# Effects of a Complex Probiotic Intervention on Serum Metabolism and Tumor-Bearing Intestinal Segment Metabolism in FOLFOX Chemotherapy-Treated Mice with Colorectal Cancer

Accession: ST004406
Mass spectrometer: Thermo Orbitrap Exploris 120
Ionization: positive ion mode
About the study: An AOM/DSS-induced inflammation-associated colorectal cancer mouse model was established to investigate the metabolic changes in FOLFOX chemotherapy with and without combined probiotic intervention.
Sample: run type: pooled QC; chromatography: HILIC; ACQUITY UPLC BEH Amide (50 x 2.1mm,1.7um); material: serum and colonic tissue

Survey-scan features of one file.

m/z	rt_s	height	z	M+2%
843.569	173	2.2e5	1	-
638.068	173	2.2e5	-	-
1148.115	173	2.1e5	-	-
960.596	173	2.1e5	1	-
825.590	173	1.9e5	-	-
833.074	173	1.9e5	2	-
708.062	173	1.9e5	1	-
703.575	173	1.9e5	-	-
255.134	173	1.8e5	-	-
219.076	173	1.7e5	-	-
781.562	173	1.7e5	-	-
711.069	173	1.7e5	-	-
969.583	173	1.5e5	-	-
777.068	173	1.4e5	-	-
916.058	173	1.3e5	-	-
460.541	173	1.2e5	-	-
170.092	173	1.0e5	-	-
157.097	174	3.0e6	-	-
143.118	174	1.1e6	-	-
168.044	174	7.8e5	-	-
707.562	174	5.4e5	1	17
274.165	174	3.5e5	-	-
227.103	174	3.3e5	-	-
249.098	174	3.2e5	-	-
236.103	174	2.7e5	-	-
190.082	174	2.5e5	-	-
762.083	174	2.4e5	-	-
145.097	174	2.1e5	-	-
84.044	174	1.7e5	-	-
88.039	174	1.5e5	-	-
171.076	174	1.9e6	-	-
180.087	174	8.1e5	-	-
520.039	174	6.1e5	1	-
122.081	174	5.5e5	-	-
84.081	174	5.4e5	-	-
645.054	174	5.2e5	2	-
160.097	174	4.8e5	-	-
139.058	174	4.6e5	-	-
162.076	174	4.3e5	-	-
101.071	174	3.8e5	-	-
574.559	174	3.4e5	2	-
152.071	174	2.9e5	-	-
583.047	174	2.8e5	1	-
352.129	174	2.3e5	-	-
575.557	174	2.1e5	-	-
168.066	174	1.7e5	-	-
520.540	174	1.6e5	-	-
130.050	174	1.6e5	-	-
286.108	174	1.4e5	-	-
183.076	174	1.4e5	-	-
762.584	174	1.1e5	-	-
178.071	174	9.9e4	-	-
395.526	175	2.7e6	-	-
270.010	175	1.7e6	-	-
469.047	175	1.6e6	-	-
398.020	175	1.1e6	-	-
383.116	175	1.1e6	1	-
582.547	175	9.5e5	1	-
457.532	175	8.5e5	1	-
524.096	175	8.0e5	-	-
397.021	175	7.8e5	-	-
332.517	175	7.7e5	-	-
396.524	175	7.6e5	-	-
200.044	175	6.4e5	-	-
198.097	175	6.2e5	-	-
133.097	175	5.9e5	-	-
276.101	175	5.5e5	-	-
250.080	175	5.3e5	-	-
453.069	175	4.9e5	1	-
153.088	175	4.5e5	-	-
160.037	175	4.5e5	-	-
664.031	175	4.5e5	1	-
789.047	175	4.2e5	1	40
288.983	175	4.1e5	-	-
298.138	175	4.1e5	-	-
88.076	175	3.5e5	-	-
99.092	175	3.0e5	-	-
266.054	175	3.0e5	-	-
914.060	175	2.8e5	-	-
601.523	175	2.0e5	-	-
458.033	175	1.8e5	-	-
306.994	175	1.2e5	-	-
228.098	175	9.1e4	-	-
309.043	175	8.1e4	-	-
344.032	176	1.8e6	1	-
390.106	176	1.1e6	-	-
328.055	176	7.8e5	-	-
282.013	176	4.4e5	-	-
244.108	176	4.2e5	-	-
263.061	176	3.9e5	-	-
168.077	176	2.7e5	-	-
307.026	176	1.8e5	-	-
459.102	176	1.6e5	-	-
202.108	176	1.6e5	-	-
140.068	176	1.5e5	-	-
204.086	176	1.5e5	-	-
161.092	176	1.4e5	-	-
158.996	176	1.2e5	-	-
183.113	176	1.0e5	-	-
330.098	176	1.0e5	-	-
229.079	176	7.3e4	-	-
148.097	176	2.6e6	1	-
243.095	176	1.2e6	-	-
406.079	176	1.1e6	-	-
263.074	176	7.2e5	-	-
359.124	176	5.3e5	1	-
74.024	176	3.7e5	-	-
111.017	176	3.7e5	-	-
302.085	176	3.4e5	1	-
180.049	176	2.4e5	-	-
259.069	176	1.7e5	-	-
595.126	176	1.2e5	-	-
420.016	176	1.2e5	-	-
145.108	176	9.6e4	-	-
323.000	176	9.5e4	-	-
280.042	176	7.5e4	-	-
265.116	176	6.9e4	-	-
127.098	177	1.2e6	1	-
318.059	177	2.8e5	1	-
169.986	177	2.1e5	-	-
349.073	177	1.5e5	-	-
279.048	177	1.4e5	-	-
241.093	177	1.3e5	-	-
379.064	177	1.3e5	-	-
302.063	177	1.2e5	-	-
198.124	177	9.7e4	-	-
202.069	177	9.3e4	-	-
292.127	177	7.9e4	-	-
184.045	177	7.3e4	-	-
457.162	177	7.2e4	-	-
166.051	177	7.1e4	-	-
171.113	177	6.8e4	-	-
119.090	178	3.1e6	1	-
169.058	178	1.0e6	-	-
262.165	178	5.2e5	-	-
145.134	178	3.4e5	-	-
129.066	178	3.1e5	-	-
147.076	178	2.6e5	-	-
146.081	178	2.5e5	-	-
112.087	178	2.5e5	-	-
241.080	178	2.3e5	-	-
184.090	178	2.2e5	1	-
185.960	178	1.3e5	-	-
234.027	178	1.3e5	-	-
309.138	178	1.1e5	-	-
232.118	178	1.1e5	-	-
183.085	178	8.9e4	-	-
346.072	178	8.3e4	-	-
80.050	178	7.4e4	-	-
188.128	178	3.3e6	-	-
162.112	178	8.7e5	-	-
402.285	178	4.0e5	-	-
216.054	178	3.2e5	-	-
200.023	178	2.8e5	-	-
196.023	178	2.6e5	-	-
97.076	178	2.1e5	-	-
356.147	178	1.9e5	-	-
232.154	178	1.5e5	-	-
142.086	178	1.3e5	-	-
144.138	178	1.2e5	-	-
180.978	178	1.1e5	-	-
497.320	178	1.1e5	-	-
172.097	178	1.1e5	-	-
116.986	178	1.0e5	-	-
473.135	178	9.7e4	-	-
141.005	178	9.5e4	-	-
331.061	178	8.7e4	-	-
158.972	178	8.4e4	-	-
337.143	178	7.6e4	-	-
279.093	178	7.6e4	-	-
216.134	178	6.9e4	-	-
293.063	179	1.2e6	-	-
130.097	179	9.4e5	1	-
144.102	179	9.4e5	-	-
375.098	179	7.1e5	1	-
446.136	179	3.7e5	-	-
402.098	179	2.5e5	-	-
262.038	179	2.0e5	-	-
199.059	179	1.9e5	-	-
304.061	179	1.7e5	-	-
200.068	179	1.4e5	-	-
197.140	179	1.3e5	-	-
241.155	180	1.7e6	-	-
318.191	180	1.2e6	-	-
276.180	180	6.4e5	-	-
121.105	180	1.3e5	-	-
380.256	180	1.0e5	-	-
205.086	180	7.2e4	-	-
267.110	181	1.6e6	-	-
530.293	181	1.2e6	-	-
182.081	181	7.4e5	-	-
85.028	181	4.3e5	-	-
205.121	181	3.6e5	-	-
226.084	181	3.0e5	-	-
196.952	181	2.6e5	-	-
145.050	181	2.5e5	-	-
201.934	181	2.4e5	-	-
387.876	181	1.6e5	-	-
221.956	181	9.9e4	-	-
193.998	181	3.5e6	1	15
397.113	181	1.9e6	1	16
279.110	181	1.1e6	-	-
294.929	181	1.0e6	1	14
495.091	181	8.6e5	-	-
291.975	181	7.7e5	-	-
376.929	181	4.7e5	-	-
278.952	181	4.7e5	1	27
429.887	181	4.1e5	-	-
347.941	181	3.3e5	-	-
350.896	181	3.1e5	-	-
257.993	181	2.7e5	-	-
226.105	181	2.5e5	-	-
422.059	181	2.4e5	-	-
182.058	181	2.2e5	-	-
527.865	181	2.0e5	-	-
256.982	181	2.0e5	-	-
324.082	181	1.8e5	-	-
208.014	181	1.6e5	-	-
249.964	181	1.6e5	-	-
178.951	181	1.1e5	-	-
312.902	181	1.1e5	-	-
432.841	181	1.1e5	-	-
666.760	182	3.3e6	1	42
568.783	182	2.8e6	1	43
486.838	182	1.9e6	1	46
764.737	182	1.9e6	-	-
724.803	182	1.7e6	-	-
635.987	182	1.6e6	-	-
316.920	182	1.5e6	-	-
389.952	182	1.2e6	-	-
584.815	182	1.1e6	-	-
412.764	182	1.1e6	-	-
336.890	182	1.1e6	-	-
218.943	182	1.0e6	-	-
862.714	182	9.1e5	-	-
608.718	182	8.7e5	-	-
630.783	182	6.8e5	-	-
512.874	182	6.8e5	-	-
532.846	182	6.5e5	-	-
593.069	182	6.4e5	-	-
586.813	182	6.2e5	-	-
624.750	182	6.2e5	-	-
139.915	182	6.0e5	-	-
166.951	182	5.8e5	-	-
530.825	182	5.4e5	1	40
706.695	182	5.3e5	-	-
487.930	182	5.3e5	-	-
806.653	182	5.2e5	-	-
274.852	182	4.8e5	-	-
414.762	182	4.7e5	-	-
490.883	182	4.3e5	-	-
610.851	182	4.2e5	-	-
610.721	182	4.1e5	-	-
964.661	182	4.1e5	-	-
391.950	182	4.1e5	-	-
585.908	182	4.0e5	-	-
866.691	182	3.7e5	-	-
318.918	182	3.3e5	-	-
454.832	182	3.2e5	-	-
434.867	182	3.1e5	-	-
237.892	182	3.0e5	-	-
670.719	182	2.9e5	-	-
112.896	182	2.9e5	-	-
356.855	182	2.7e5	-	-
767.717	182	2.7e5	-	-
416.895	182	2.7e5	-	-
722.727	182	2.6e5	-	-
374.809	182	2.6e5	-	-
512.740	182	2.2e5	-	-
473.781	182	2.0e5	-	-
429.086	182	2.0e5	-	-
474.764	182	2.0e5	-	-
474.906	182	1.9e5	-	-
334.873	182	1.8e5	-	-
378.927	182	1.8e5	-	-
489.928	182	1.7e5	-	-
362.905	182	1.6e5	-	-
634.765	182	1.6e5	-	-
294.879	182	1.6e5	-	-
293.973	182	1.5e5	-	-
658.701	182	1.5e5	-	-
492.882	182	1.3e5	-	-
168.949	182	1.2e5	-	-
574.741	182	1.1e5	-	-
431.770	182	1.1e5	-	-
313.900	182	1.0e5	-	-
178.863	182	9.8e4	-	-
114.893	182	9.4e4	-	-
552.677	182	9.2e4	-	-
96.928	183	2.2e6	-	-
395.098	183	2.0e6	1	14
628.825	183	1.8e6	-	-
485.913	183	1.7e6	-	-
583.890	183	1.7e6	-	-
289.959	183	1.7e6	-	-
205.998	183	1.5e6	-	-
330.819	183	1.5e6	-	-
428.796	183	1.5e6	-	-
192.907	183	1.4e6	-	-
130.086	183	1.3e6	-	-
681.867	183	1.2e6	-	-
628.801	183	1.2e6	1	-
392.906	183	1.2e6	1	22
493.075	183	9.6e5	1	-
180.872	183	9.2e5	-	-
472.785	183	7.8e5	-	-
414.897	183	7.7e5	-	-
591.052	183	7.7e5	-	-
427.871	183	7.6e5	-	-
401.952	183	7.3e5	-	-
345.926	183	7.0e5	-	-
526.773	183	6.7e5	-	-
668.737	183	6.4e5	1	52
510.741	183	5.9e5	-	-
238.913	183	5.9e5	-	-
525.849	183	5.7e5	-	-
804.673	183	5.4e5	-	-
570.761	183	4.7e5	1	50
721.802	183	4.6e5	-	-
300.121	183	3.9e5	-	-
291.958	183	3.5e5	-	-
474.784	183	3.4e5	-	-
140.936	183	3.4e5	-	-
474.803	183	3.3e5	-	-
552.809	183	3.1e5	-	-
376.825	183	3.0e5	-	-
318.878	183	2.8e5	-	-
388.861	183	2.8e5	-	-
225.970	183	2.6e5	-	-
194.905	183	2.6e5	-	-
632.787	183	2.6e5	-	-
429.870	183	2.6e5	-	-
588.861	183	2.4e5	-	-
650.787	183	2.4e5	-	-
770.683	183	2.3e5	-	-
347.924	183	2.3e5	-	-
566.708	183	2.0e5	-	-
532.803	183	2.0e5	-	-
443.903	183	1.9e5	-	-
514.872	183	1.8e5	-	-
220.941	183	1.8e5	-	-
572.740	183	1.7e5	-	-
335.868	183	1.6e5	-	-
456.830	183	1.4e5	-	-
77.927	183	1.3e5	-	-
432.792	183	1.3e5	-	-
591.387	183	1.3e5	-	-
122.924	183	1.2e5	-	-
276.850	183	1.1e5	-	-
376.807	183	1.1e5	-	-
510.798	183	1.1e5	-	-
476.763	183	1.1e5	-	-
293.858	183	1.0e5	-	-
84.911	183	1.2e6	-	-
86.909	183	4.5e5	-	-
247.949	183	3.3e5	-	-
136.945	183	3.1e5	-	-
274.910	183	2.8e5	-	-
632.761	183	2.7e5	-	-
385.861	183	2.5e5	-	-
394.103	183	2.3e5	-	-
371.962	183	1.8e5	-	-
672.698	183	1.4e5	-	-
468.731	183	1.3e5	-	-
98.926	183	1.2e5	-	-
276.832	183	1.1e5	-	-
375.804	183	1.0e5	-	-
494.768	183	9.5e4	-	-
314.787	184	1.8e6	-	-
232.842	184	7.3e5	-	-
316.785	184	7.2e5	-	-
370.754	184	7.0e5	-	-
156.042	184	6.9e5	-	-
323.039	184	3.5e5	-	-
360.995	184	2.1e5	-	-
176.008	184	1.6e5	-	-
376.788	184	1.5e5	-	-
512.720	184	1.5e5	-	-
550.676	184	1.4e5	-	-
189.967	184	1.4e5	-	-
195.881	184	1.3e5	-	-
396.790	184	1.3e5	-	-
467.807	184	1.2e5	-	-
365.157	184	7.2e4	-	-
160.901	185	8.8e5	-	-
414.744	185	2.6e5	-	-
514.699	185	2.2e5	-	-
452.699	185	2.0e5	-	-
576.698	185	1.8e5	-	-
415.739	185	1.8e5	-	-
638.699	185	1.6e5	-	-
676.655	185	1.4e5	-	-
354.780	185	1.4e5	-	-
162.899	185	1.4e5	-	-
516.698	185	1.4e5	-	-
476.744	185	1.3e5	-	-
416.742	185	1.2e5	-	-
578.698	185	1.1e5	-	-
678.653	185	9.9e4	-	-
454.698	185	9.7e4	-	-
